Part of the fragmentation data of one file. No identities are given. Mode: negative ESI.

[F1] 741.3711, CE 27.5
59.0125,210
71.0125,99
73.0282,49
85.0286,33
87.0072,33
96.9587,67
101.0233,74
113.0237,59
125.0235,37
135.0437,46
136.0520,318
149.0596,84
150.0677,178
163.0755,67
164.0836,39
165.0549,32
165.0913,188
173.0590,32
196.0370,37
223.0605,40
327.2183,127
447.3128,50
492.3065,54
493.3181,255
494.3215,36
655.3645,34
697.3806,999
698.3840,164

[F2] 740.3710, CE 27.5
59.0126,16
61.9870,999
71.0126,13
89.0230,10
211.1332,24
279.2332,14
280.2366,15
293.2129,11
398.1381,12
399.1399,22

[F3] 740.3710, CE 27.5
59.0126,10
61.9870,999
71.0127,10
211.1333,21
279.2324,11
280.2361,14
399.1404,15

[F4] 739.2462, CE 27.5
59.0125,999
71.0125,452
73.0282,425
83.0127,159
85.0284,84
89.0232,99
96.9589,77
101.0233,422
109.0282,185
113.0233,178
123.0441,90
125.0236,158
133.0286,101
135.0445,98
137.0233,128
149.0450,78
151.0392,85
161.0236,210
161.0448,128
177.0186,580
189.0188,100
191.0556,84
287.0566,72
289.0715,276
339.0500,144
435.0730,93
569.1069,72
587.1190,85

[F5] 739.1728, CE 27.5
67.0176,23
71.0127,35
85.0283,106
87.0077,53
93.0333,213
109.0284,29
111.0439,35
121.0286,49
123.0442,91
125.0230,20
127.0390,24
135.0445,67
137.0236,43
139.0388,68
149.0235,74
151.0393,24
173.0447,147
177.0181,57
179.0339,29
191.0554,999
192.0591,39
193.0136,150
223.0455,35
351.0724,42
353.0872,67
367.0668,49
369.0817,97
385.0777,168

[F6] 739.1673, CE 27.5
57.0332,184
59.0125,139
109.0284,330
123.0441,154
125.0233,999
133.0284,103
135.0443,234
137.0236,167
151.0392,169
161.0236,459
177.0186,480
179.0339,106
189.0189,239
190.0258,109
191.0551,287
217.0136,100
245.0451,95
281.0446,169
287.0562,159
289.0723,137
341.0660,703
391.0835,117
435.0731,184
451.1049,134
459.0714,333
503.0978,187
569.1086,551
587.1193,239

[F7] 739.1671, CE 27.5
83.0124,44
109.0284,253
123.0441,116
125.0234,153
133.0286,117
137.0234,190
151.0392,133
161.0234,239
177.0185,999
189.0187,101
203.0352,51
203.0705,76
205.0499,71
217.0138,59
227.0342,74
229.0138,47
245.0816,118
287.0555,97
289.0717,370
321.0396,47
339.0508,277
435.0704,94
449.0881,117
451.1021,70
459.0732,90
569.1098,80
587.1195,170
739.1681,87

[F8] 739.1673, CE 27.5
89.0384,44
109.0284,305
123.0441,116
125.0235,142
133.0285,152
137.0235,194
149.0236,54
151.0391,88
161.0235,259
177.0186,999
179.0341,46
189.0184,95
203.0707,85
205.0501,62
227.0351,64
229.0139,48
245.0819,96
287.0560,99
289.0718,466
339.0510,294
417.0606,51
435.0716,102
449.0882,131
451.1036,83
459.0717,64
569.1104,68
587.1194,164
739.1658,115

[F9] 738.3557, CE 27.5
59.0125,12
61.9870,999
278.2208,13
399.1398,13

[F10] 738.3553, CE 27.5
59.0125,13
61.9870,999
277.2174,10
398.1386,10
399.1407,13

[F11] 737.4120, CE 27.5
59.0125,60
69.0333,46
71.0126,54
71.0489,14
73.0282,15
83.0127,12
85.0282,18
89.0230,18
101.0232,50
113.0229,16
125.0961,21
151.1120,28
161.0446,12
161.0965,37
169.1224,66
179.1069,75
197.1177,470
198.1213,20
223.0968,13
229.2854,12
235.0827,17
241.1079,24
253.0926,30
277.2172,672
278.2207,45
459.1885,12
477.1961,16
737.4117,999

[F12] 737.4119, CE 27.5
57.0332,13
59.0125,62
69.0333,37
71.0125,60
71.0491,24
73.0283,17
85.0283,18
87.0076,11
89.0232,25
101.0233,37
113.0235,19
123.0805,11
125.0961,24
151.1114,24
153.1277,17
161.0444,13
161.0962,29
169.1224,26
179.1070,73
197.1177,999
198.1208,49
223.0970,29
241.1076,45
253.0934,43
277.2173,353
278.2215,30
477.1988,35
737.4116,953

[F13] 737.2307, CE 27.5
59.0125,217
71.0125,152
73.0282,112
83.0128,43
85.0284,68
89.0234,42
96.9589,51
99.0076,74
101.0232,89
109.0286,124
113.0233,107
121.0285,119
135.0442,235
136.0156,704
151.0392,999
191.0555,73
216.0787,69
217.0855,55
231.1028,44
327.1205,63
342.1114,57
353.1393,246
357.1342,679
358.1371,64
515.1939,68
575.2154,82
651.2287,117
693.2402,225

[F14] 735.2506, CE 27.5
59.0125,186
71.0126,73
89.0233,43
91.0541,140
96.9590,53
109.0284,330
121.0284,641
134.0362,56
135.0442,999
137.0236,44
147.0443,186
162.0316,83
204.0796,73
205.0868,125
217.0865,639
218.0918,62
219.1022,234
229.0868,101
232.1103,133
245.1171,60
339.1234,103
354.1469,148
355.1525,47
555.2078,189
569.2260,85
649.2512,71
691.2571,600
692.2643,107

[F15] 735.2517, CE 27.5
59.0126,144
71.0126,75
91.0541,99
96.9592,88
99.0075,59
109.0284,406
113.0232,59
121.0285,433
135.0442,999
147.0443,168
149.0235,136
164.0469,113
191.0709,125
204.0780,60
217.0861,105
218.0942,237
219.1018,179
223.0607,161
233.1178,119
245.1180,105
323.1284,104
355.1547,234
471.1505,65
559.2152,60
649.2521,60
659.2332,57
691.2604,968
692.2640,137

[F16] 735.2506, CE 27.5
59.0125,554
71.0126,420
73.0283,264
83.0127,50
85.0282,99
89.0231,380
96.9588,169
99.0076,999
101.0233,143
109.0286,46
113.0233,152
119.0492,175
125.0233,105
131.0340,82
135.0443,100
137.0235,63
149.0235,49
149.0447,459
159.0439,48
161.0442,68
191.0553,451
195.0659,54
203.0552,175
215.0711,79
217.0872,162
233.0667,66
337.1458,97
691.2615,215

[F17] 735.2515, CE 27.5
59.0125,150
70.0767,39
71.0124,83
89.0231,50
101.0234,35
109.0285,80
113.0232,25
121.0285,49
134.0366,30
135.0442,999
136.0474,25
147.0440,41
149.0237,47
164.0471,41
204.0787,40
209.1177,34
218.0947,36
219.1023,134
223.0605,74
233.1172,33
323.1285,34
355.1552,173
471.1500,85
483.1500,26
559.2173,33
649.2554,49
691.2599,289
692.2635,54

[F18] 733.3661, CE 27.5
59.0126,217
61.9870,21
71.0125,238
85.0282,20
89.0232,33
101.0231,37
109.0646,56
113.0232,31
119.0492,28
163.1118,30
171.1017,50
183.1383,83
199.0962,61
207.1022,162
209.1181,92
211.1335,999
212.1364,51
225.1131,110
227.1273,57
235.0820,34
253.0926,57
401.2322,31
409.1635,25
419.2433,22
447.2224,60
461.2007,21
637.3207,31
655.3368,55

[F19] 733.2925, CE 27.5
59.0125,728
71.0124,279
73.0284,140
85.0284,105
89.0230,120
96.9588,218
99.0076,107
101.0232,158
113.0231,154
125.0234,131
132.0444,679
133.0286,136
149.0234,83
149.0598,834
151.0393,112
161.0443,71
189.0913,67
203.1184,472
209.1176,129
265.1295,114
353.1020,133
353.1870,999
354.1888,84
397.1721,94
439.1828,178
539.2267,75
689.2993,945
690.3035,150

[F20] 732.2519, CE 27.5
59.0125,503
61.9870,307
69.8843,100
71.0127,173
94.0284,423
96.9590,242
99.0077,165
101.0232,176
108.0204,215
113.0231,150
137.0233,139
171.1020,165
183.0435,94
200.0477,490
207.1012,113
209.1180,430
241.0860,175
336.1241,999
465.9200,104
630.2176,393

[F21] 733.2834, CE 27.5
59.0125,366
71.0126,169
73.0281,83
89.0233,76
96.9588,241
99.0075,111
101.0233,106
105.0335,159
113.0232,98
123.0441,84
132.0445,684
133.0282,177
135.0442,77
149.0235,60
149.0599,832
151.0390,117
167.0342,125
203.1184,505
209.1172,180
283.0622,158
335.0917,142
353.1049,204
353.1871,999
354.1904,66
555.1696,143
647.2823,112
689.2023,175
689.3008,480

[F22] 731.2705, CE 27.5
59.0125,38
71.0126,13
93.0333,15
96.9587,31
117.0336,55
119.0492,999
120.0527,49
121.0285,26
125.0233,11
145.0285,79
161.0601,14
162.0318,19
163.0393,555
164.0429,31
171.1016,18
175.0395,26
177.0555,48
180.0419,16
190.0634,35
191.0704,15
205.0865,19
207.0671,15
208.0732,15
209.1178,14
359.1510,29
429.1536,18
687.3943,13
731.2695,146

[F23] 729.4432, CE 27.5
59.0125,136
71.0125,19
89.0232,14
113.0231,11
125.0960,10
127.1117,14
171.1018,999
172.1052,37
235.0821,14
253.0930,47
279.2328,562
280.2363,41
407.1905,25

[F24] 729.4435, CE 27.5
59.0125,175
71.0125,15
89.0234,16
101.0231,20
127.1120,10
171.1019,771
172.1056,33
235.0828,23
253.0936,60
279.2330,999
280.2365,84
407.1929,10

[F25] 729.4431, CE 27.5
59.0125,386
71.0125,53
89.0232,26
127.1122,19
151.1118,43
163.8024,21
169.1225,368
171.1019,949
172.1051,30
213.1126,34
231.1223,46
253.0919,60
259.0985,21
279.2041,34
279.2327,357
280.2361,32
467.2127,35
556.9457,22
647.7553,21
711.4298,54
729.4424,999

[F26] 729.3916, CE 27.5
59.0125,16
71.0126,14
72.9918,31
75.0075,999
76.0109,11
89.0232,12
101.0233,13
255.2334,35
397.1345,61
415.1456,19

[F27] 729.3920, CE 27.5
59.0125,15
72.9918,28
75.0075,999
89.0232,10
101.0231,10
233.1393,13
255.2336,31
397.1356,56
415.1466,14

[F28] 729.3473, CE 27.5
59.0126,100
71.0126,95
89.0234,64
96.9590,64
101.0233,86
111.0804,36
113.0232,47
125.0961,48
127.1115,68
155.1067,30
161.0442,45
171.1018,57
197.1175,181
199.0967,46
201.1127,999
209.1177,80
211.1332,44
223.1333,45
227.1288,32
253.0932,270
291.1968,129
295.2278,311
296.2318,36
309.2073,396
397.1355,122
415.1465,89
693.3740,38
729.3403,107

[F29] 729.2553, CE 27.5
59.0125,45
71.0125,12
93.0333,14
96.9589,65
117.0336,35
119.0492,999
120.0525,28
145.0285,57
161.0600,18
162.0318,22
163.0392,653
164.0427,27
177.0547,18
209.0812,12
312.0637,10
323.0929,11
324.0976,10
327.0877,27
339.0878,33
341.1031,13
342.1114,23
354.1106,13
357.1338,47
369.1346,46
685.3785,18
729.2542,101

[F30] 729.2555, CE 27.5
59.0125,19
60.9917,16
88.9868,102
89.0233,15
109.0284,18
117.0335,51
119.0492,999
120.0526,41
121.0284,21
135.0442,17
136.0156,44
145.0285,82
151.0395,41
161.0598,27
162.0313,25
163.0392,631
164.0430,23
166.0266,26
173.0600,14
177.0549,62
181.0497,35
201.1121,14
293.2132,25
341.1023,16
373.1295,14
387.1454,19
533.1807,14
729.2521,159

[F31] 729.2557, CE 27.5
59.0125,20
96.9588,22
117.0334,28
119.0492,999
120.0525,43
121.0285,13
136.0157,31
145.0285,35
151.0392,24
162.0316,19
163.0392,608
164.0421,26
166.0263,16
177.0550,44
181.0501,23
201.1132,13
341.1032,12
373.1284,18
387.1446,15
729.2528,94

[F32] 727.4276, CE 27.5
59.0125,160
71.0126,23
89.0230,15
101.0234,25
113.0233,12
127.1116,17
171.1019,999
172.1052,40
185.1179,60
209.1180,31
210.1216,15
235.0826,21
253.0921,69
255.2325,13
277.2173,601
278.2210,58
279.2329,119
280.2370,24
281.2466,10
407.1927,26
727.4282,104

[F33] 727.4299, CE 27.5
59.0126,460
71.0127,95
82.9529,25
83.0126,21
84.9499,42
85.0282,32
89.0235,69
101.0234,88
151.1116,49
161.0448,27
169.1227,300
171.1019,575
213.1123,32
231.1227,22
235.0811,32
253.0923,58
269.2484,108
277.2173,762
278.2199,90
397.1356,144
415.1464,48
449.2063,24
467.2085,21
556.1930,54
643.2349,23
683.2555,23
709.4160,45
727.4277,999

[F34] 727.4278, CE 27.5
59.0125,489
71.0125,67
73.0282,10
87.0074,15
89.0231,36
101.0230,35
113.0232,14
125.0959,20
127.1119,19
151.1120,48
152.9945,10
169.1227,371
170.1251,21
171.1019,999
172.1057,41
191.0562,15
209.1173,10
213.1119,40
231.1237,42
235.0822,10
253.0921,57
277.2173,328
278.2204,33
407.1907,17
449.2026,21
467.2155,39
709.4161,54
727.4276,839

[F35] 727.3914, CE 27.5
59.0125,77
71.0125,36
85.0282,38
96.9588,25
101.0233,26
123.0805,26
125.0232,21
137.0233,23
149.0599,26
150.0677,257
163.0755,114
164.0836,52
179.1071,136
193.0499,17
229.1068,32
329.2343,36
341.2333,38
343.2115,39
364.2261,18
476.3156,31
477.3215,43
504.3091,32
505.3143,24
522.3198,43
523.3271,134
524.3289,19
683.3772,22
727.3913,999

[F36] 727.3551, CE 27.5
57.0332,23
59.0125,91
71.0125,57
75.0076,26
85.0284,35
96.9590,36
101.0235,32
122.0363,495
125.0961,22
134.0363,27
135.0442,100
136.0518,61
148.0516,32
150.0679,52
151.0392,28
151.0756,574
152.0790,28
171.1020,56
196.0371,28
327.2176,252
328.2211,26
329.2332,35
433.2963,74
461.2919,78
479.3016,420
480.3033,48
683.3649,999
684.3682,179

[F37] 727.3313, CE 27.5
52.9632,75
59.0126,525
61.9870,207
71.0126,418
85.0283,89
87.0076,93
88.9869,78
89.0234,235
99.0079,91
101.0232,220
109.0284,84
113.0965,98
131.0340,89
135.0441,83
149.0446,154
163.0755,403
171.1015,158
199.0971,203
209.1176,90
211.1337,232
253.0936,109
293.2124,999
347.2226,543
397.1352,738
415.1478,328
691.3570,207
699.9368,107
727.3341,519

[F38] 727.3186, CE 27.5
59.0125,36
71.0124,29
73.0282,10
85.0282,19
89.0232,12
99.0077,12
101.0232,15
113.0235,22
121.0284,81
132.0209,12
147.0441,29
149.0234,557
150.0266,21
163.0393,11
164.0470,478
165.0514,16
175.0027,24
179.0705,52
190.0266,69
193.0137,10
205.0500,108
208.0371,28
223.0607,999
224.0640,41
503.2509,16
521.2595,16
727.3165,49

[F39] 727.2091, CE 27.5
85.0282,53
87.0075,10
93.0333,32
111.0440,10
127.0390,14
135.0441,36
161.0233,17
173.0447,50
179.0342,33
191.0554,999
192.0589,35
196.0372,10
353.0874,114

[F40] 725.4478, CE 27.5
59.0126,33
71.0125,29
80.9640,25
81.0335,13
83.0490,49
89.0234,22
101.0234,26
149.0600,69
161.0448,14
163.1120,34
165.1275,19
191.1070,13
209.1179,999
210.1213,54
227.1287,109
235.0825,33
253.0929,90
277.2174,29
279.2330,836
280.2365,62
447.3480,59

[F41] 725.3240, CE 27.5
59.0125,999
71.0125,126
73.0283,38
83.0126,34
85.0283,64
87.0077,22
89.0233,48
96.9594,28
99.0076,17
101.0233,112
113.0232,60
119.0338,24
125.0233,17
161.0443,58
179.0546,15
191.0555,24
221.1160,15
222.1250,18
235.1184,175
271.0242,17
277.1304,84
299.0181,19
315.0499,16
347.1366,15
385.1840,21
430.4067,16
519.1137,44
597.8941,16

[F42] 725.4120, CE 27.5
57.0333,21
59.0126,77
71.0125,62
81.0334,17
83.0491,50
89.0232,42
101.0236,48
113.0234,39
125.0966,17
161.0442,19
163.1119,35
165.1273,20
167.1065,17
171.1014,21
185.1177,660
186.1211,25
209.1178,999
210.1210,84
211.1326,28
227.1285,110
229.1084,26
235.0819,28
253.0924,120
277.2174,258
278.2210,54
279.2331,553
280.2369,65
725.4122,485

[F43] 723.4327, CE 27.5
59.0125,34
71.0125,28
83.0490,41
89.0231,20
101.0233,25
109.0648,10
113.0233,12
161.0448,11
163.1120,40
165.1278,19
207.1019,21
209.1177,999
210.1211,55
225.1129,20
227.1285,103
235.0826,18
253.0925,83
277.2172,529
278.2209,40
279.2325,41
723.4327,14

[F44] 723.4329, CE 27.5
59.0125,38
71.0125,32
80.0254,11
81.0333,14
83.0490,48
89.0232,28
101.0232,28
113.0233,12
161.0446,12
163.1122,34
165.1275,19
207.1019,12
209.1177,999
210.1210,57
225.1125,12
227.1284,89
235.0816,26
253.0927,80
277.2173,704
278.2208,58
279.2325,22

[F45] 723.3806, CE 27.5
59.0125,509
61.9871,48
71.0125,365
83.0126,40
85.0283,78
87.0077,90
89.0233,268
96.9591,43
97.0284,44
101.0234,266
113.0233,128
119.0337,77
125.0234,172
151.0391,62
161.0448,43
195.1018,60
197.1173,53
209.1177,163
211.1334,75
235.0817,90
253.0931,52
265.2173,881
266.2213,53
277.2168,90
289.0715,61
397.1353,999
398.1382,67
415.1460,299

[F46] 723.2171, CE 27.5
59.0126,19
79.9561,36
96.9589,999
137.0233,18
151.0393,22
152.0468,20
196.0369,48
211.0608,13
643.2604,42
723.2175,100

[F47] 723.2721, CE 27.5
55.0176,14
59.0125,999
71.0126,90
73.0282,64
83.0128,21
85.0282,65
87.0074,11
89.0234,11
99.0078,21
101.0232,130
113.0236,47
125.0235,12
159.0293,12
161.0446,50
206.0822,12
235.1184,183
269.1042,16
277.1295,53
401.1451,108

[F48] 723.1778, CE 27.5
55.0176,50
57.0332,186
67.0177,62
71.0125,79
83.0125,115
85.0282,999
87.0074,43
93.0334,201
101.0232,43
111.0078,319
119.0495,58
123.0440,171
129.0181,480
130.0529,41
133.0285,67
163.0398,102
173.0443,144
173.0586,41
177.0184,113
180.0676,40
191.0555,812
205.0348,428
223.0455,680
350.7495,50
351.0738,52
353.0883,100
369.0824,460

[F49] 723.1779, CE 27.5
60.9917,17
67.0176,38
71.0125,20
81.0333,13
85.0282,98
87.0075,66
93.0334,321
105.0333,12
109.0284,14
111.0441,50
123.0441,288
127.0389,18
129.0182,17
133.0285,135
135.0441,20
149.0235,19
155.0338,15
173.0447,212
177.0186,134
179.0341,21
191.0554,999
192.0582,41
195.0291,82
215.0555,20
351.0720,61
353.0876,69
369.0823,422
370.0863,33

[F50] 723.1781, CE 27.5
57.0332,115
59.0125,66
71.0124,81
83.0126,55
85.0283,606
93.0335,200
101.0236,56
111.0077,272
123.0441,199
125.0230,45
129.0184,267
133.0281,104
135.0442,128
137.0243,43
151.0389,72
173.0449,708
177.0183,112
179.0343,134
191.0554,579
193.0143,38
195.0289,124
205.0350,311
223.0454,999
224.0491,48
353.0864,157
369.0829,307
671.2720,38
701.1845,42

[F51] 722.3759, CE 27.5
57.0331,24
59.0125,80
61.9870,39
71.0124,98
73.0281,25
85.0283,30
89.0230,22
97.0649,31
113.0231,24
123.0803,19
125.0962,147
151.0392,17
210.1236,18
212.1437,21
230.1548,269
272.2030,27
298.1812,99
316.1920,343
317.1942,40
338.2493,18
356.2590,37
364.2293,17
382.2375,115
400.2479,41
418.2609,92
486.2865,37
504.2962,42
722.3755,999

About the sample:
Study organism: Artocarpus heterophyllus
Mass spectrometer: Q Exactive
Study: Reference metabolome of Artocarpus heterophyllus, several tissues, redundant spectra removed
